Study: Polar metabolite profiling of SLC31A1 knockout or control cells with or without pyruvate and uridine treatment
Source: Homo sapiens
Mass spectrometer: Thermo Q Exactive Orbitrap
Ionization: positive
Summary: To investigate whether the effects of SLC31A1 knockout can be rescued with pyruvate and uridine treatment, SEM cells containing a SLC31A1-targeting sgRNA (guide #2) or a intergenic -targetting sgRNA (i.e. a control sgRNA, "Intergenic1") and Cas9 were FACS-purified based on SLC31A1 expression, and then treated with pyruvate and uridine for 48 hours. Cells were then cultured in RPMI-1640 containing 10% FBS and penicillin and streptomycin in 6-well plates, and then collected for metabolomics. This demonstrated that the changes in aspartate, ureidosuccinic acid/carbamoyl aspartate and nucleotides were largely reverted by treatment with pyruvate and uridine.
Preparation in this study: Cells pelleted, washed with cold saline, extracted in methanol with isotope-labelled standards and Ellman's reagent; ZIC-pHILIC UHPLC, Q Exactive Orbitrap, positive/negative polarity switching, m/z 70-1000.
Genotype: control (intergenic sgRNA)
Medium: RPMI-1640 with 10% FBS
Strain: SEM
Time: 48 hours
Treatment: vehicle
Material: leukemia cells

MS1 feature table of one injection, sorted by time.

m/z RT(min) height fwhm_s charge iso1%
758.723 18.24 7.9e4 12 - -
860.740 18.24 6.9e4 7 - -
714.734 18.24 6.1e4 9 - -
210.197 18.24 5.2e4 110 - -
84.044 18.24 3.8e4 63 - -
564.836 18.26 3.4e5 13 - -
670.801 18.26 3.2e5 12 - -
648.818 18.26 3.2e5 12 - -
630.780 18.26 2.7e5 13 - -
330.876 18.26 2.6e5 13 - -
586.819 18.26 2.6e5 13 - -
732.799 18.26 2.3e5 12 - -
754.777 18.26 1.7e5 12 - -
900.762 18.26 1.5e5 12 - -
710.816 18.26 1.2e5 10 - -
624.746 18.26 1.0e5 12 - -
776.760 18.26 9.2e4 15 - -
374.865 18.26 6.6e4 10 - -
911.753 18.26 5.2e4 6 - -
504.811 18.26 4.9e4 12 - -
442.835 18.26 4.0e4 9 - -
206.067 18.26 2.6e4 17 - -
542.858 18.29 3.9e5 16 - -
396.872 18.29 3.8e5 15 - -
144.921 18.29 3.1e5 9 - -
664.792 18.29 2.1e5 14 - -
708.753 18.29 1.3e5 12 - -
770.752 18.29 1.1e5 12 - -
336.871 18.29 8.7e4 15 - -
916.738 18.29 7.6e4 7 - -
458.874 18.29 7.0e4 13 - -
144.917 18.29 6.3e4 6 - -
120.066 18.29 6.3e4 108 - -
792.735 18.29 5.8e4 11 - -
88.112 18.29 5.4e4 35 - -
167.154 18.29 5.3e4 104 - -
112.095 18.29 4.6e4 20 - -
986.634 18.29 4.0e4 26 - -
234.077 18.29 3.3e4 9 - -
186.918 18.31 3.4e5 23 - -
584.756 18.31 2.9e5 14 - -
456.811 18.31 2.7e5 17 - -
686.771 18.31 1.7e5 14 - -
646.755 18.31 1.6e5 11 - -
562.774 18.31 1.5e5 13 - -
290.910 18.31 1.1e5 20 - -
748.768 18.31 1.1e5 12 - -
690.716 18.31 9.9e4 12 - -
730.738 18.31 9.6e4 12 - -
832.755 18.31 9.5e4 13 - -
374.891 18.31 7.8e4 10 - -
452.321 18.31 5.5e4 21 - -
560.827 18.31 4.6e4 21 - -
296.131 18.31 4.6e4 50 - -
498.829 18.31 4.5e4 23 - -
774.699 18.31 4.1e4 17 - -
150.027 18.31 4.0e4 58 - -
113.071 18.31 3.7e4 105 - -
129.066 18.31 3.5e4 105 - -
434.829 18.34 3.3e5 20 - -
518.786 18.34 3.1e5 15 - -
496.830 18.34 2.8e5 21 - -
518.812 18.34 2.3e5 17 - -
558.828 18.34 2.3e5 20 - -
624.772 18.34 1.7e5 14 - -
602.794 18.34 1.5e5 14 - -
152.047 18.34 1.5e5 119 - -
668.738 18.34 1.0e5 11 - -
352.844 18.34 1.0e5 9 - -
854.733 18.34 8.8e4 8 - -
662.730 18.34 8.4e4 27 - -
640.720 18.34 6.8e4 15 - -
226.911 18.34 5.9e4 21 - -
414.845 18.34 5.8e4 18 - -
830.691 18.34 5.6e4 6 - -
314.890 18.34 5.5e4 15 - -
752.715 18.34 5.5e4 15 - -
458.809 18.34 4.1e4 14 - -
112.112 18.34 3.3e4 59 - -
202.898 18.34 2.8e4 12 - -
80.954 18.36 2.7e5 29 - -
144.922 18.36 2.7e5 17 - -
240.886 18.36 2.0e5 21 - -
580.811 18.36 1.7e5 15 - -
534.761 18.36 1.7e5 26 - -
430.793 18.36 8.8e4 24 - -
684.708 18.36 7.1e4 12 - -
870.707 18.36 7.1e4 30 - -
185.923 18.36 6.7e4 17 - -
202.918 18.36 5.0e4 37 - -
160.846 18.36 4.7e4 20 - -
808.709 18.36 3.6e4 6 - -
436.827 18.36 3.3e4 21 - -
177.066 18.36 2.7e4 99 - -
494.768 18.39 3.8e5 24 - -
144.933 18.39 2.2e5 24 - -
144.932 18.39 2.1e5 21 - -
540.795 18.39 1.6e5 20 - -
600.731 18.39 1.5e5 29 - -
578.749 18.39 1.2e5 24 - -
534.786 18.39 1.1e5 21 - -
160.907 18.39 1.1e5 8 - -
724.728 18.39 9.2e4 24 - -
550.736 18.39 8.7e4 20 - -
496.766 18.39 8.4e4 26 - -
346.849 18.39 7.4e4 18 - -
746.712 18.39 7.2e4 17 - -
642.808 18.39 6.9e4 18 - -
368.818 18.39 6.7e4 20 - -
786.726 18.39 6.7e4 30 - -
188.092 18.39 5.3e4 113 - -
122.946 18.39 5.3e4 27 - -
520.785 18.39 4.9e4 15 - -
768.690 18.39 4.9e4 27 - -
784.664 18.39 4.8e4 20 - -
500.869 18.39 4.4e4 32 - -
330.864 18.39 4.3e4 24 - -
520.810 18.39 4.2e4 11 - -
846.662 18.39 3.8e4 18 - -
186.924 18.39 3.7e4 9 - -
163.903 18.39 3.4e4 15 - -
246.882 18.39 3.1e4 21 - -
144.913 18.39 3.1e4 8 - -
160.060 18.39 3.1e4 99 - -
328.881 18.39 2.7e4 57 - -
202.892 18.41 3.5e5 21 - -
328.865 18.41 3.3e5 23 - -
412.846 18.41 1.9e5 26 - -
472.785 18.41 1.8e5 21 - -
512.804 18.41 1.6e5 20 - -
160.908 18.41 1.5e5 20 - -
702.745 18.41 1.5e5 26 - -
680.762 18.41 1.2e5 26 - -
144.973 18.41 1.1e5 26 - -
164.898 18.41 1.1e5 20 - -
618.764 18.41 9.7e4 26 - -
556.766 18.41 9.7e4 26 - -
144.882 18.41 8.7e4 8 - -
594.723 18.41 8.7e4 20 - -
488.760 18.41 8.4e4 18 - -
706.691 18.41 5.5e4 20 - -
474.847 18.41 5.1e4 17 - -
129.102 18.41 4.6e4 68 - -
530.777 18.41 4.3e4 15 - -
116.071 18.41 4.2e4 83 - -
598.785 18.41 3.7e4 20 - -
212.912 18.41 2.9e4 17 - -
286.874 18.41 2.5e4 14 - -
366.820 18.44 2.8e5 20 - -
244.884 18.44 2.2e5 18 - -
444.769 18.44 2.2e5 18 - -
510.741 18.44 1.9e5 18 - -
450.803 18.44 1.8e5 20 - -
284.876 18.44 1.4e5 21 - -
596.786 18.44 1.2e5 23 - -
640.746 18.44 1.0e5 26 - -
616.701 18.44 9.9e4 24 - -
612.756 18.44 8.0e4 20 - -
590.777 18.44 7.9e4 17 - -
340.803 18.44 7.7e4 15 - -
528.778 18.44 7.7e4 17 - -
406.774 18.44 6.9e4 17 - -
306.882 18.44 6.4e4 21 - -
572.740 18.44 6.3e4 18 - -
762.680 18.44 6.2e4 20 - -
176.872 18.44 6.0e4 15 - -
446.767 18.44 5.9e4 15 - -
138.919 18.44 5.8e4 27 - -
700.682 18.44 5.2e4 21 - -
672.696 18.44 4.9e4 15 - -
393.289 18.44 4.5e4 52 - -
135.102 18.44 4.0e4 61 - -
536.785 18.44 4.0e4 12 - -
902.657 18.44 4.0e4 17 - -
618.700 18.44 3.9e4 14 - -
576.802 18.44 3.9e4 20 - -
430.819 18.44 3.8e4 14 - -
162.055 18.44 3.8e4 46 - -
139.087 18.44 3.5e4 62 - -
824.683 18.44 3.3e4 24 - -
680.698 18.44 2.9e4 15 - -
282.146 18.44 2.8e4 9 - -
144.947 18.44 2.5e4 11 - -
338.805 18.46 2.9e5 17 - -
404.776 18.46 2.4e5 17 - -
260.857 18.46 1.6e5 17 - -
428.819 18.46 1.5e5 18 - -
160.896 18.46 1.4e5 18 - -
300.811 18.46 9.8e4 15 - -
512.740 18.46 6.3e4 17 - -
632.675 18.46 5.8e4 17 - -
420.750 18.46 5.6e4 14 - -
137.071 18.46 5.1e4 110 - -
734.694 18.46 5.1e4 15 - -
722.664 18.46 5.1e4 20 - -
566.705 18.46 5.0e4 15 - -
694.674 18.46 4.9e4 12 - -
250.051 18.46 4.9e4 21 - -
180.872 18.46 4.9e4 15 - -
322.857 18.46 4.9e4 14 - -
